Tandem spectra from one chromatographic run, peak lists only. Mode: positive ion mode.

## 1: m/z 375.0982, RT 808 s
83.0224	486
139.0118	220
161.0526	60
199.0443	999
215.0746	79

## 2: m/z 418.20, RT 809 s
160.9937	120
197.1045	51
221.0263	454
359.0303	136
418.2054	999

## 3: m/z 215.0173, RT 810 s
58.0900	104
74.0973	999
82.0220	118
98.9961	977
169.0757	238
203.9482	126
204.7929	166

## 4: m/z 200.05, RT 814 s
74.0974	151
83.0225	999
100.0765	45
139.0119	282

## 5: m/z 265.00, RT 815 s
86.0610	214
181.0980	147
212.0922	56
223.9775	500
229.1186	562
241.9883	999
247.1298	384
248.1134	225
256.0040	330
265.0040	937

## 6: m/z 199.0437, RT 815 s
74.0974	125
83.0225	999
100.0765	48
139.0119	281

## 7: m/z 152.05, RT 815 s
58.0663	155
59.0740	161
89.0604	16
134.0604	19
152.0477	999

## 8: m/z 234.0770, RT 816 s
112.0740	251
144.9935	934
234.0777	999

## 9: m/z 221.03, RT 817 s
62.9827	60
87.9779	177
105.0045	100
117.9882	356
142.9832	55
160.9938	999
221.0265	112

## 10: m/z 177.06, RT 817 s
61.0407	999
74.0247	59
88.0225	404
98.9850	235
114.0562	60
117.0302	193
132.0660	108
134.0567	60
149.0240	779

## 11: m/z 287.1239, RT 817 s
93.0554	69
185.0929	127
211.1086	566
269.1141	999
270.1184	72
287.1205	92

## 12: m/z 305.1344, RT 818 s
186.0760	40
211.1085	638
219.1756	192
269.1142	999
270.1174	79
287.1246	117
305.1350	101

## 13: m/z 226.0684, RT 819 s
60.0455	999
90.0558	73
100.1130	40
106.0493	43
114.9621	65
226.0697	730

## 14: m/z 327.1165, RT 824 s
98.9850	613
174.9928	316
237.0852	41
251.0009	133
281.1099	29
309.1060	85
327.1167	999

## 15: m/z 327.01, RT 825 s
98.9850	999
174.9926	528
237.0848	105
251.0011	185
281.1124	47
309.1053	143

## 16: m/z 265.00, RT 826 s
86.0610	342
181.0976	336
212.0925	85
223.9777	419
229.1191	823
241.9882	999
247.1298	550
248.1144	80
256.0041	298

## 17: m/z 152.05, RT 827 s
58.0663	149
59.0740	171
107.0333	14
109.8751	15
134.0606	15
152.0478	999

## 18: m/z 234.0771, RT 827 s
112.0740	262
144.9936	943
234.0779	999

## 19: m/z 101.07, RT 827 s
55.0553	104
59.0615	999
74.0611	57
74.0975	90
83.0866	218

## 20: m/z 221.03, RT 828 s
62.9828	92
87.9779	105
105.0043	52
117.9883	311
160.9939	999
205.1585	40
221.0261	55

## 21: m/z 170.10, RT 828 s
72.0454	287
83.0867	42
89.0718	736
93.0583	31
114.9619	31
170.0970	999

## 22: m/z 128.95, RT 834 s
55.0553	155
62.9828	999
82.0659	165
84.0454	647

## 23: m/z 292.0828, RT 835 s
59.9763	21
85.0616	24
122.9170	26
234.0782	40
247.0618	173
280.2726	26
292.0831	999

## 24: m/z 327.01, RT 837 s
98.9850	999
174.9929	459
251.0008	169
309.1060	51

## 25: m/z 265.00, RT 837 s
86.0608	160
181.0981	152
223.9775	457
229.1192	333
241.9881	999
247.1298	304
256.0040	325

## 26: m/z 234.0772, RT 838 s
112.0740	250
144.9936	946
234.0777	999

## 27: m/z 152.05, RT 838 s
58.0663	121
58.0687	16
59.0741	168
74.9536	11
89.0609	14
134.0606	20
138.9777	12
152.0479	999

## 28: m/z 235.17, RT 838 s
112.0739	125
120.9193	23
128.9541	31
144.9934	564
145.9972	84
146.9889	37
179.1070	40
212.8742	23
235.1699	999

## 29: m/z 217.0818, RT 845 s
58.0662	44
102.0557	497
111.0446	54
143.0818	176
145.0975	48
155.0704	128
171.0766	102
173.0813	114
189.0875	999
190.0899	47
217.0827	217

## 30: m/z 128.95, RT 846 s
62.9829	91
84.0452	999
128.9540	411

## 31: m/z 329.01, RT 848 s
98.9849	999
174.9928	277
176.9897	149
251.0008	50
252.9982	165

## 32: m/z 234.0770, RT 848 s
104.9929	69
112.0739	264
144.9935	901
234.0778	999

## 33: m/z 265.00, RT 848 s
223.9776	367
229.1194	80
241.9884	999
256.0043	226

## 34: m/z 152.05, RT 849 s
58.0663	130
59.0741	160
97.9671	11
124.0757	14
134.0605	28
152.0478	999

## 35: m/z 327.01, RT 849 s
98.9850	999
174.9928	488
251.0015	210

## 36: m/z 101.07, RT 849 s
55.0553	148
59.0615	999
74.0610	86
74.0974	77
83.0866	180
101.0720	41

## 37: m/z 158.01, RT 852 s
98.9762	170
102.0925	91
114.0556	999
116.9726	352
116.9867	329
120.9638	68
134.9966	131
152.9692	158

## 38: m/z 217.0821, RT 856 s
58.0663	50
102.0558	442
143.0820	221
145.0975	42
155.0705	59
171.0769	119
173.0815	64
189.0876	999
217.0826	248

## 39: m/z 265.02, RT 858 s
82.9903	74
83.0502	84
119.0707	89
153.0318	90
183.0424	350
201.0528	366
223.9776	323
229.0032	106
241.9883	999
256.0036	286

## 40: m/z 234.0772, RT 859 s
112.0740	278
144.9935	947
234.0778	999

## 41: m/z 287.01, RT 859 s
80.0228	24
89.1093	23
168.9432	37
211.1080	124
223.0347	436
268.9962	36
269.1144	248
287.0064	999

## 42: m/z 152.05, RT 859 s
58.0663	120
59.0741	205
134.0603	21
135.8330	11
152.0478	999

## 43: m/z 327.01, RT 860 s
98.9850	999
174.9932	379
251.0019	158

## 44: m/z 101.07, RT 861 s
55.0554	138
59.0615	999
60.0454	63
74.0975	88
83.0865	220

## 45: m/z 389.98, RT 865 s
57.0710	20
71.0865	65
149.0240	342
167.0345	101
345.9979	15
389.9855	999

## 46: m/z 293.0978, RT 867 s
132.0661	258
160.0610	999
161.0639	41
247.0928	44
293.0992	280

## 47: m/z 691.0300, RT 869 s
302.0318	291
346.0217	999
389.9861	60
576.0038	66
691.0341	993

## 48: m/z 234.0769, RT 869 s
112.0740	201
144.9935	916
174.0767	135
234.0776	999

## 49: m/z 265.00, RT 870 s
223.9776	319
241.9882	999
256.0038	285

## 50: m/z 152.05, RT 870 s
58.0663	135
59.0740	198
81.9346	12
89.0607	13
91.9895	12
152.0477	999

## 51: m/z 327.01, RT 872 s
98.9850	999
174.9927	379
250.9998	186
309.1085	49

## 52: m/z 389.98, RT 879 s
57.0710	27
71.0866	151
149.0239	543
167.0343	135
279.1595	22
290.9803	22
345.9927	32
389.9854	999

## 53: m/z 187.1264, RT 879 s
83.0866	177
88.0224	999
105.0488	58
142.0505	326
170.0452	99
187.1269	908

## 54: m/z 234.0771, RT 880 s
112.0740	231
144.9935	999
234.0776	916

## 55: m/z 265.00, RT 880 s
223.9776	348
241.9882	999
256.0041	279

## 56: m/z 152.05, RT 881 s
58.0662	160
59.0741	174
61.0328	11
134.0603	17
152.0477	999

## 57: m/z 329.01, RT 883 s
98.9850	999
174.9929	377
176.9888	190
250.9996	45
252.9977	157

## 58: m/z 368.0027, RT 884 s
77.9290	15
106.8480	16
121.0731	16
142.1782	15
249.9770	20
267.9857	24
278.0081	104
321.9966	122
324.0114	25
368.0035	999

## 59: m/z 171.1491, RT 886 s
72.0454	278
83.0866	53
89.0719	558
142.0509	27
171.1498	999

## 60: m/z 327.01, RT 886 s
98.9849	999
174.9930	651
251.0012	246

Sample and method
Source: Pseudomonas_sp
MS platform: Q Exactive
Preparation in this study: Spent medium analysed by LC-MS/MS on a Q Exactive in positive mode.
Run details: method: Q Exactive, positive mode, LC-MS/MS; strain: URHB0015; treatment: bacterial isolate incubation in plant exudates; material: spent medium
Dataset: Avena isolates exudates uptake
Keywords: Avena, isolates, exudates, uptake
